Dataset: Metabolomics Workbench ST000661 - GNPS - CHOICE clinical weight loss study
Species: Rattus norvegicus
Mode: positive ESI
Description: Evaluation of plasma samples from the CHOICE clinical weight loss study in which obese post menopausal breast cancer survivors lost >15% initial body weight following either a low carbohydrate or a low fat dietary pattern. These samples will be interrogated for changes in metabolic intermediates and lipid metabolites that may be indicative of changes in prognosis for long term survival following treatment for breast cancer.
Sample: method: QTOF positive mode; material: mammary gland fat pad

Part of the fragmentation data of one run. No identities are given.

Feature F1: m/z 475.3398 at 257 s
STRONG, > 30 %: m/z 475.3356
MEDIUM, 10–30 %: m/z 415.3195; 433.3365
WEAK, ≤ 10 %: m/z 73.0483; 163.0443; 193.0851; 195.0354; 415.3536; 457.3575

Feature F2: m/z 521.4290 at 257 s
STRONG, > 30 %: m/z 223.0631; 281.0498; 521.4301
MEDIUM, 10–30 %: m/z 59.0638; 195.0443; 207.0318; 299.0606; 445.3675; 461.3611; 503.1115; 503.3772
WEAK, ≤ 10 %: m/z 248.9853; 283.0494; 297.0804; 443.3411; 485.3525; 503.1300; 503.3468

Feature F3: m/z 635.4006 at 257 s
STRONG, > 30 %: m/z 195.0343
MEDIUM, 10–30 %: m/z 575.2878; 635.4044
WEAK, ≤ 10 %: m/z 116.9675; 232.9834; 293.0045; 441.3300; 575.3052; 617.4393

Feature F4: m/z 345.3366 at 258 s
STRONG, > 30 %: m/z 345.3364
MEDIUM, 10–30 %: m/z 57.0379; 57.0717; 71.0875; 75.0470; 93.0567; 327.3317
WEAK, ≤ 10 %: m/z 57.0463; 83.0915; 85.1011; 98.9810; 328.0722

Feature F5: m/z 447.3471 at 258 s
STRONG, > 30 %: m/z 195.0345; 447.3529
MEDIUM, 10–30 %: m/z 217.1560; 223.0621; 253.0908; 253.1181; 419.3565; 429.0747; 429.3445; 429.3684
WEAK, ≤ 10 %: m/z 73.0472; 111.1199; 116.9803; 147.0654; 149.0419; 165.0889; 169.0875; 400.3539

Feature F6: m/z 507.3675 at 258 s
STRONG, > 30 %: m/z 195.0237; 195.0345; 400.9864; 429.3480; 447.3406; 447.4016
MEDIUM, 10–30 %: m/z 116.9673; 137.0598; 232.9882; 335.2368
WEAK, ≤ 10 %: m/z 123.1251; 147.0620

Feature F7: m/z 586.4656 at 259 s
STRONG, > 30 %: m/z 257.2142; 335.2518; 435.3324; 451.3412
MEDIUM, 10–30 %: m/z 195.0368; 243.2069; 261.2240; 351.2442; 377.2712; 411.3052; 451.3711; 466.1695; 508.2386; 533.4440; 535.4280; 535.4484; 545.2439; 586.4620

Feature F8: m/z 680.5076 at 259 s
STRONG, > 30 %: m/z 491.3719; 680.5082
MEDIUM, 10–30 %: m/z 337.2693; 383.2461; 486.3687; 627.4613
WEAK, ≤ 10 %: m/z 109.1009; 155.1056; 491.3433; 508.3627; 662.4803; 662.5027; 663.4652; 663.4979

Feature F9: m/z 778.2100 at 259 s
STRONG, > 30 %: m/z 355.0714; 371.0987; 429.0856; 445.1083; 778.2179
MEDIUM, 10–30 %: m/z 223.0648; 281.0504; 297.0813; 299.0629; 341.0230; 371.1172; 667.0344; 683.0723; 761.1360
WEAK, ≤ 10 %: m/z 249.0070; 355.0928; 389.1032; 447.0966

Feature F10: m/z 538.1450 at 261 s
STRONG, > 30 %: m/z 207.0331; 223.0643; 281.0517; 521.1166
MEDIUM, 10–30 %: m/z 297.0841; 299.0623; 538.1440
WEAK, ≤ 10 %: m/z 209.0132; 225.0448; 265.0215; 503.1086

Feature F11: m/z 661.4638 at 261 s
STRONG, > 30 %: m/z 661.4645
MEDIUM, 10–30 %: m/z 195.0361; 573.3707
WEAK, ≤ 10 %: m/z 116.9708; 190.9947; 211.0536; 223.1322; 263.1227; 392.2593; 405.2773; 453.3499; 467.3398; 467.3701; 467.3973; 505.3521; 626.5014; 643.4530; 659.3259

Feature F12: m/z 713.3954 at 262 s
STRONG, > 30 %: m/z 501.3533; 519.3630; 713.3914
MEDIUM, 10–30 %: m/z 540.0143; 602.0296; 678.2051; 678.2375
WEAK, ≤ 10 %: m/z 135.0623; 177.0534; 197.0814; 217.0195; 455.1659; 456.1583; 474.1665; 530.1784; 640.3292; 653.2873; 696.3753

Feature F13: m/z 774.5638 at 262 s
STRONG, > 30 %: m/z 756.5504; 774.5586
MEDIUM, 10–30 %: m/z 184.0731
WEAK, ≤ 10 %: m/z 495.3998; 615.5005; 633.5029

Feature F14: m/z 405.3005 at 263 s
STRONG, > 30 %: m/z 116.9680; 149.0232; 195.0358
MEDIUM, 10–30 %: m/z 71.0868; 113.1324; 127.1508; 323.2190; 387.3590
WEAK, ≤ 10 %: m/z 57.0745; 57.0829; 121.1032; 135.1147; 177.0884

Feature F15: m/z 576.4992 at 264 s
STRONG, > 30 %: m/z 279.2319; 541.4699; 559.4716; 576.4999
MEDIUM, 10–30 %: m/z 535.2671
WEAK, ≤ 10 %: m/z 137.1340; 243.2078; 261.2186; 291.2343; 375.3298; 377.2632; 403.3498; 443.3706; 516.3224; 523.4484; 541.4499; 558.3854; 558.4169

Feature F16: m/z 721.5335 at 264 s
STRONG, > 30 %: m/z 721.5229
MEDIUM, 10–30 %: m/z 590.5443
WEAK, ≤ 10 %: m/z 59.0636; 59.0722; 184.0751; 195.0354

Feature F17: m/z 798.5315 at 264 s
STRONG, > 30 %: m/z 184.0722; 780.5541
MEDIUM, 10–30 %: m/z 639.4962
WEAK, ≤ 10 %: m/z 307.2918; 339.2862; 389.2343; 392.2933; 407.2440; 469.1944; 530.2556; 611.4562; 615.4857; 657.5143; 738.5588; 739.4750; 762.5251; 763.5558; 796.0289

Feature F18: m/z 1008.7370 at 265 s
STRONG, > 30 %: m/z 1008.7285
WEAK, ≤ 10 %: m/z 275.2047; 277.2149; 293.2185; 505.3392; 519.3302; 521.3536; 545.3746; 627.4570; 643.4637; 796.5475; 814.5392; 821.6191; 839.5963; 905.6712; 937.7034; 955.6848; 990.6947

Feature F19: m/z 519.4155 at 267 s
STRONG, > 30 %: m/z 501.3586; 519.4121
MEDIUM, 10–30 %: m/z 182.1505; 347.2912; 361.3283
WEAK, ≤ 10 %: m/z 59.0634; 59.0668; 149.0170; 177.0524; 177.0727

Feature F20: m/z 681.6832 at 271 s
STRONG, > 30 %: m/z 344.3507
MEDIUM, 10–30 %: m/z 492.3742; 681.6852
WEAK, ≤ 10 %: m/z 217.0188; 343.3526; 383.2457; 384.2464; 491.3783; 506.3846; 645.4617; 646.4736; 663.4751; 664.4880

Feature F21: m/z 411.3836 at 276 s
STRONG, > 30 %: m/z 217.0174
WEAK, ≤ 10 %: m/z 109.1011; 149.0194; 393.3551

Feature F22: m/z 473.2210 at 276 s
STRONG, > 30 %: m/z 361.1913; 417.1614; 417.2535; 473.2234
MEDIUM, 10–30 %: m/z 147.0208; 195.0353; 237.0805; 249.0649; 305.1294
WEAK, ≤ 10 %: m/z 116.9717; 147.1199; 215.0865; 223.0480; 225.0613; 279.0874; 305.0305; 305.1500; 361.1440

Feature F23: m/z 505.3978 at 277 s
STRONG, > 30 %: m/z 505.3936
MEDIUM, 10–30 %: m/z 59.0633; 417.3731; 445.3676
WEAK, ≤ 10 %: m/z 137.0595; 189.1279; 221.1482; 249.1826; 263.1982; 291.2026; 305.2178; 305.2544; 361.3075; 400.9867; 427.3525; 447.3733; 469.3747; 503.7965

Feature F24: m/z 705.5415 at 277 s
STRONG, > 30 %: m/z 59.0681; 184.0718; 195.0337; 259.0674; 383.2393; 427.3081; 449.2955; 519.3643; 533.3765; 573.4872; 670.4689; 687.4778
MEDIUM, 10–30 %: m/z 59.0622; 261.2213; 469.3197; 511.3474; 627.2751; 645.3975

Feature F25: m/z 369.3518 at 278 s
STRONG, > 30 %: m/z 369.3492
MEDIUM, 10–30 %: m/z 161.1304; 327.2860
WEAK, ≤ 10 %: m/z 57.0365; 83.0891; 95.0875; 116.9680; 135.1171; 145.0981; 147.1188; 149.1261; 149.1385; 229.1886; 231.2176; 324.3248

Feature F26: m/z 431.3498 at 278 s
STRONG, > 30 %: m/z 116.9677; 195.0363; 237.0837; 431.3499
WEAK, ≤ 10 %: m/z 134.9785; 165.0859; 167.0703; 179.0750; 189.0900; 207.1069; 371.2298; 395.3655; 403.3601; 413.3754; 415.0445

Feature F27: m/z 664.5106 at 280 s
STRONG, > 30 %: m/z 293.2106; 337.2743; 367.2448; 510.1921; 622.3110; 623.3135; 629.4738; 643.3002
MEDIUM, 10–30 %: m/z 491.3650; 511.1885; 566.2438; 567.2452; 621.3123; 646.4932; 647.4777
WEAK, ≤ 10 %: m/z 337.3039; 365.2361; 565.2406

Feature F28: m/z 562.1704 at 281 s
STRONG, > 30 %: m/z 389.0522; 467.0974
MEDIUM, 10–30 %: m/z 562.1737
WEAK, ≤ 10 %: m/z 311.0024; 329.0134; 373.0424; 387.8112; 407.0608; 451.0613

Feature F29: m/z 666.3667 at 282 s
STRONG, > 30 %: m/z 621.3110; 666.3682
MEDIUM, 10–30 %: m/z 509.1874
WEAK, ≤ 10 %: m/z 335.1779; 433.1556; 453.1229; 565.2470

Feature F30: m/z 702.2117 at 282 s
STRONG, > 30 %: m/z 281.0520; 341.0188; 355.0714; 371.1024; 429.0899; 445.1205; 702.2132
MEDIUM, 10–30 %: m/z 223.0640; 267.0000; 297.0827; 667.1765
WEAK, ≤ 10 %: m/z 73.0494; 207.0332; 315.0947; 359.0291; 503.1083; 519.1386; 685.1848

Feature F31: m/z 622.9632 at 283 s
STRONG, > 30 %: m/z 509.1824; 510.1876; 566.2528
MEDIUM, 10–30 %: m/z 223.0495; 224.0566; 279.1170; 280.1199; 335.1761; 336.1833; 453.1227; 454.1313; 565.2531; 567.2527
WEAK, ≤ 10 %: m/z 241.0665; 271.2061; 272.2098; 433.1561; 434.1581

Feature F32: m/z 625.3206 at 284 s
STRONG, > 30 %: m/z 509.1838; 565.2500; 625.3211
MEDIUM, 10–30 %: m/z 453.1238; 512.1982; 513.1912; 569.2556
WEAK, ≤ 10 %: m/z 223.0492; 271.2047; 279.1158; 281.1218; 337.1836; 456.1301; 511.1788; 511.1931; 513.2142; 563.4769; 568.2506

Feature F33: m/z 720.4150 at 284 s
STRONG, > 30 %: m/z 720.4184
WEAK, ≤ 10 %: m/z 83.0896; 100.1141; 184.0717; 184.0871; 185.0712; 341.0265; 561.4228; 621.2888; 621.3143; 621.3488; 644.2999; 659.2675; 660.2645; 702.5232; 718.0949

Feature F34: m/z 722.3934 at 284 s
STRONG, > 30 %: m/z 621.3102; 722.3959
WEAK, ≤ 10 %: m/z 102.0942; 102.1298; 335.1764; 359.2587; 364.2648; 433.1591; 453.1291; 460.9441; 509.1810; 528.3604; 549.0266; 565.2390

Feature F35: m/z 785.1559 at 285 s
STRONG, > 30 %: m/z 461.9539; 612.0458; 725.1165; 785.1602
MEDIUM, 10–30 %: m/z 135.0633; 460.9482; 523.9634; 611.0349; 662.0512; 674.0441; 674.0582; 677.0848; 678.0870; 690.0594; 744.2468; 768.1038; 768.1390
WEAK, ≤ 10 %: m/z 522.9761

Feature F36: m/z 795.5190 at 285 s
STRONG, > 30 %: m/z 337.2734; 795.5244
MEDIUM, 10–30 %: m/z 361.2722
WEAK, ≤ 10 %: m/z 133.1060; 338.2812; 339.2789; 458.2211; 612.4523; 622.3065; 623.5010; 654.4989; 735.5253; 759.4942; 777.4739; 777.5041; 777.5408; 777.5667; 793.0164

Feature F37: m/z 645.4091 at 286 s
STRONG, > 30 %: m/z 195.0357; 451.3102; 645.4033
WEAK, ≤ 10 %: m/z 116.9688; 187.0377; 217.0188; 451.3338; 627.3206; 627.3382; 643.4418

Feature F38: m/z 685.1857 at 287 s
STRONG, > 30 %: m/z 644.2950
MEDIUM, 10–30 %: m/z 341.0198; 429.0921
WEAK, ≤ 10 %: m/z 116.9677; 195.0314; 267.0015; 342.0250; 352.8629; 355.0736; 371.0960; 445.1164; 452.9790; 454.9736; 455.0138; 490.9500; 630.9974; 643.3021; 667.1707

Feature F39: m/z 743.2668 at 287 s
STRONG, > 30 %: m/z 59.0644
MEDIUM, 10–30 %: m/z 355.0683; 519.2226; 648.0073; 710.0172; 710.0303
WEAK, ≤ 10 %: m/z 683.2120

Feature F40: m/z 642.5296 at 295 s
STRONG, > 30 %: m/z 589.4821; 642.5265
MEDIUM, 10–30 %: m/z 195.0359; 227.1264; 313.2735; 351.2535; 411.3440; 467.3678; 491.4119; 507.4056; 607.4877; 625.4069
WEAK, ≤ 10 %: m/z 105.0711; 171.1006; 259.2051; 277.2160; 483.3676; 625.4319

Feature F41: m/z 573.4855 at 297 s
STRONG, > 30 %: m/z 573.4865
MEDIUM, 10–30 %: m/z 195.0366; 443.3672
WEAK, ≤ 10 %: m/z 81.0743; 121.1063; 149.0799; 155.1057; 163.1427; 299.1821; 366.3384; 378.3942; 411.3505; 468.3753; 513.3939; 532.3230; 532.3563; 555.4304; 555.4943

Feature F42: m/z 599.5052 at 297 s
STRONG, > 30 %: m/z 599.5009
MEDIUM, 10–30 %: m/z 469.3831; 581.4321
WEAK, ≤ 10 %: m/z 81.0699; 95.0878; 195.0386; 275.1299; 283.0502; 319.2637; 337.2720; 350.3394; 381.3222; 392.3574; 405.3695; 469.3666; 553.4133; 565.4007; 581.4793

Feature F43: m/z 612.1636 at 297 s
STRONG, > 30 %: m/z 281.0533; 297.0798; 355.0676; 612.1654
MEDIUM, 10–30 %: m/z 223.0626; 266.9979; 299.0608; 371.1029; 373.0880; 535.9969; 595.1410
WEAK, ≤ 10 %: m/z 135.0608; 207.0307; 523.9648

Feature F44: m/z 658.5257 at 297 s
STRONG, > 30 %: m/z 195.0355; 658.5205
MEDIUM, 10–30 %: m/z 196.0387; 589.4819
WEAK, ≤ 10 %: m/z 116.9685; 227.1252; 313.2747; 351.2522; 411.3450; 411.3686; 467.3724; 491.4030; 523.3972; 589.5087; 605.4879; 607.4844

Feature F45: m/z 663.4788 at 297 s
STRONG, > 30 %: m/z 663.4783
MEDIUM, 10–30 %: m/z 575.3923
WEAK, ≤ 10 %: m/z 195.0351; 201.0449; 217.0185; 217.0260; 407.2739; 463.3398; 463.3702; 469.3253; 469.3884; 478.0662; 507.3485; 507.3701; 603.3542; 603.4547; 645.4724; 661.3303

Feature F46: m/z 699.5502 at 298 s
STRONG, > 30 %: m/z 699.5431
MEDIUM, 10–30 %: m/z 195.0347; 237.0836
WEAK, ≤ 10 %: m/z 59.0640; 184.0744; 217.0155; 313.2752; 383.2452; 421.2955; 463.3717; 505.3932; 575.3828; 579.5353; 601.5293; 639.3176; 639.3407; 681.5135; 690.5582

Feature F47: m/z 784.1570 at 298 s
STRONG, > 30 %: m/z 460.9529; 611.0402; 784.1593
MEDIUM, 10–30 %: m/z 135.0622; 522.9692; 673.0607
WEAK, ≤ 10 %: m/z 197.0804; 209.0806; 465.0442; 481.0842; 599.0383; 661.0507; 673.0153; 677.0876; 689.0807; 689.1015; 749.1538; 767.1298

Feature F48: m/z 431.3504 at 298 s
STRONG, > 30 %: m/z 116.9680; 195.0359; 237.0835; 431.3525
MEDIUM, 10–30 %: m/z 167.0701
WEAK, ≤ 10 %: m/z 134.9788; 152.9902; 161.0952; 179.0717; 179.1051; 181.0846; 207.1027; 231.1788; 371.3247; 385.3516; 389.3383; 403.3500; 413.3483

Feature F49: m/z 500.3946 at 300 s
STRONG, > 30 %: m/z 339.2819; 465.3859; 500.3893
MEDIUM, 10–30 %: m/z 201.1564; 202.1490; 464.3818
WEAK, ≤ 10 %: m/z 97.1018; 363.3223

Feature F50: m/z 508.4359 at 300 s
STRONG, > 30 %: m/z 508.4347
MEDIUM, 10–30 %: m/z 445.3696; 463.3680
WEAK, ≤ 10 %: m/z 177.0904; 195.0386; 196.0367; 236.2324; 427.3513; 448.3538; 466.3902; 490.4215

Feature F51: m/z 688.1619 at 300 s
STRONG, > 30 %: m/z 653.1238; 688.1610
MEDIUM, 10–30 %: m/z 281.0518; 371.0975; 400.9883; 415.0358; 460.9526; 489.0556; 505.0904; 549.0199; 637.0920
WEAK, ≤ 10 %: m/z 147.0647; 223.0641; 326.9621; 341.0184; 355.0702; 475.0018; 563.0838

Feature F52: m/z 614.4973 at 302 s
STRONG, > 30 %: m/z 285.2428; 439.3440; 479.3697; 545.4601; 614.4914
MEDIUM, 10–30 %: m/z 195.0338; 261.2164; 335.2577; 351.2555; 439.3692; 563.4781; 596.4842
WEAK, ≤ 10 %: m/z 211.2028; 237.0776; 277.2174; 376.2489; 419.3547; 597.3898

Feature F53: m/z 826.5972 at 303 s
STRONG, > 30 %: m/z 808.5826; 826.5900
MEDIUM, 10–30 %: m/z 184.0728
WEAK, ≤ 10 %: m/z 549.4855; 641.5157; 667.5366; 808.5292; 809.5285

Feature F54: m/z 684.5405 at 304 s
STRONG, > 30 %: m/z 684.5411
MEDIUM, 10–30 %: m/z 339.2895; 351.2525; 493.3901; 615.4977
WEAK, ≤ 10 %: m/z 227.1271; 229.1431; 277.2164; 437.3651; 507.4066; 517.4224; 533.4193; 535.4026; 549.4148; 631.4996; 633.5108; 643.2950; 649.5026

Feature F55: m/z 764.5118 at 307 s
STRONG, > 30 %: m/z 337.2747; 375.2547; 623.5030; 747.5215
MEDIUM, 10–30 %: m/z 184.0747; 293.2101; 313.2741; 339.2910; 373.2308; 437.3228; 579.5280; 605.4761; 729.5102; 746.5116; 747.5541
WEAK, ≤ 10 %: m/z 664.4423; 704.5034; 746.5687

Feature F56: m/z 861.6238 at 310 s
STRONG, > 30 %: m/z 600.5063; 601.5099
MEDIUM, 10–30 %: m/z 599.5032
WEAK, ≤ 10 %: m/z 195.0357; 313.2730; 314.2764; 315.2814; 455.1908; 507.2186; 785.5965; 843.5424; 843.6080; 844.5630

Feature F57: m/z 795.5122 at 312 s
STRONG, > 30 %: m/z 184.0716; 337.2794; 457.2334; 459.2472; 459.2740; 760.5853
MEDIUM, 10–30 %: m/z 278.2234; 339.3000; 445.2976; 475.0085; 492.3968; 635.4456; 636.4337; 654.5336; 759.5645; 760.5446; 777.5315; 777.5866

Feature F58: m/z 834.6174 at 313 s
STRONG, > 30 %: m/z 649.5179
MEDIUM, 10–30 %: m/z 219.1735; 505.3589; 800.5189; 816.6024
WEAK, ≤ 10 %: m/z 179.1088; 184.0745; 220.1797; 235.1705; 346.1776; 565.3509; 648.4949; 716.5105; 781.5566; 799.5620; 799.5939; 817.5628; 817.5939

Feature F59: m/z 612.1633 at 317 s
STRONG, > 30 %: m/z 223.0629; 281.0510; 297.0825; 355.0701; 612.1619
MEDIUM, 10–30 %: m/z 207.0312; 299.0610; 373.0787; 595.1356
WEAK, ≤ 10 %: m/z 265.0193; 266.9977; 280.1677; 371.1003

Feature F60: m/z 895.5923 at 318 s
STRONG, > 30 %: m/z 701.5591
MEDIUM, 10–30 %: m/z 184.0729
WEAK, ≤ 10 %: m/z 437.2540; 507.2379; 508.2450; 601.5278; 807.5074

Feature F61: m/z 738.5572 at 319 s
STRONG, > 30 %: m/z 293.2106; 411.3096; 465.2852; 605.4752
MEDIUM, 10–30 %: m/z 184.0719; 547.4714; 549.4916; 597.4852; 703.5046; 703.5372; 720.5306; 721.5207
WEAK, ≤ 10 %: m/z 313.2763; 409.2901; 433.2885; 439.2741; 587.4647; 736.2096

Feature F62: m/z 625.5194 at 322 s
STRONG, > 30 %: m/z 195.0365; 625.5200
MEDIUM, 10–30 %: m/z 339.2898
WEAK, ≤ 10 %: m/z 116.9687; 203.1796; 265.2533; 431.3530; 623.5477

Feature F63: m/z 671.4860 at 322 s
STRONG, > 30 %: m/z 671.4823
MEDIUM, 10–30 %: m/z 583.3953; 653.4716
WEAK, ≤ 10 %: m/z 119.0854; 223.1375; 305.2546; 333.2100; 335.2220; 389.2216; 418.2751; 502.3640; 519.3594; 531.3625; 531.3935; 541.4167; 597.4077; 654.4528; 669.3517

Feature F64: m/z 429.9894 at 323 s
STRONG, > 30 %: m/z 165.0913
MEDIUM, 10–30 %: m/z 149.0956; 163.1117; 177.0915; 191.1068; 205.1244
WEAK, ≤ 10 %: m/z 137.0953; 175.1124; 187.1117; 201.1262; 215.1411; 219.1372; 233.1526; 289.2175; 303.2310; 401.3424; 411.3640; 428.0228

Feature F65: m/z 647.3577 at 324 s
STRONG, > 30 %: m/z 453.3329; 647.3626
MEDIUM, 10–30 %: m/z 187.0362
WEAK, ≤ 10 %: m/z 121.0986; 217.0162

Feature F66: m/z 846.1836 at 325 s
STRONG, > 30 %: m/z 184.0733; 522.9725; 661.0522; 673.0580; 735.0691
MEDIUM, 10–30 %: m/z 135.0628; 197.0788; 460.9674; 584.9737; 584.9910; 661.0915; 723.0355; 751.1068
WEAK, ≤ 10 %: m/z 124.9998; 751.0460; 751.1426; 811.1154; 829.1538

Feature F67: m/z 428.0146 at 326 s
STRONG, > 30 %: m/z 165.0890; 275.1965
MEDIUM, 10–30 %: m/z 163.1123; 165.1100; 205.1204
WEAK, ≤ 10 %: m/z 185.1154; 303.2265

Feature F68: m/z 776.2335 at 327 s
STRONG, > 30 %: m/z 281.0510; 341.0175; 355.0699; 371.1012; 429.0887; 445.1196; 503.1072; 741.1968; 776.2331
MEDIUM, 10–30 %: m/z 223.0630; 266.9986; 297.0825; 519.1389
WEAK, ≤ 10 %: m/z 147.0648; 207.0316; 221.0840; 389.1113; 415.0347

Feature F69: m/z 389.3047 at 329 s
STRONG, > 30 %: m/z 116.9685; 195.0362
MEDIUM, 10–30 %: m/z 371.0567
WEAK, ≤ 10 %: m/z 134.9792; 152.9891; 281.0532; 389.3043

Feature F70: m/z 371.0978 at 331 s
STRONG, > 30 %: m/z 116.9689; 195.0364; 266.9991; 329.0077; 355.0688; 371.1022
MEDIUM, 10–30 %: m/z 250.9682; 265.0172; 281.0514
WEAK, ≤ 10 %: m/z 73.0485; 73.0575; 149.0427; 225.2586; 252.9497; 268.9478; 310.9960; 353.0445; 355.0998

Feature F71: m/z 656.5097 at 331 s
STRONG, > 30 %: m/z 277.2265; 327.2582; 439.3295; 561.4478; 603.4576; 605.4778; 621.4918; 638.4797; 638.4899
MEDIUM, 10–30 %: m/z 105.0791; 195.0364; 261.2150; 261.2378; 309.0551; 338.2870; 383.2495; 393.2611; 591.3663

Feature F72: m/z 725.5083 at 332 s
STRONG, > 30 %: m/z 184.0741; 599.5059; 725.5150
MEDIUM, 10–30 %: m/z 362.2759; 666.5106
WEAK, ≤ 10 %: m/z 125.0047; 436.2776; 503.1009; 518.4894; 542.4962; 666.4899; 707.5333; 708.5123

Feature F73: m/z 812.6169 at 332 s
STRONG, > 30 %: m/z 626.5204; 627.5258; 754.5370
MEDIUM, 10–30 %: m/z 184.0736; 625.5197
WEAK, ≤ 10 %: m/z 339.2897; 340.2935; 341.2989; 467.3731; 521.3467; 551.5065; 552.5110; 794.5883

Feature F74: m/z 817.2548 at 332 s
STRONG, > 30 %: m/z 817.2572
MEDIUM, 10–30 %: m/z 59.0638; 784.0348
WEAK, ≤ 10 %: m/z 184.0800; 626.5325; 627.5516; 722.0049
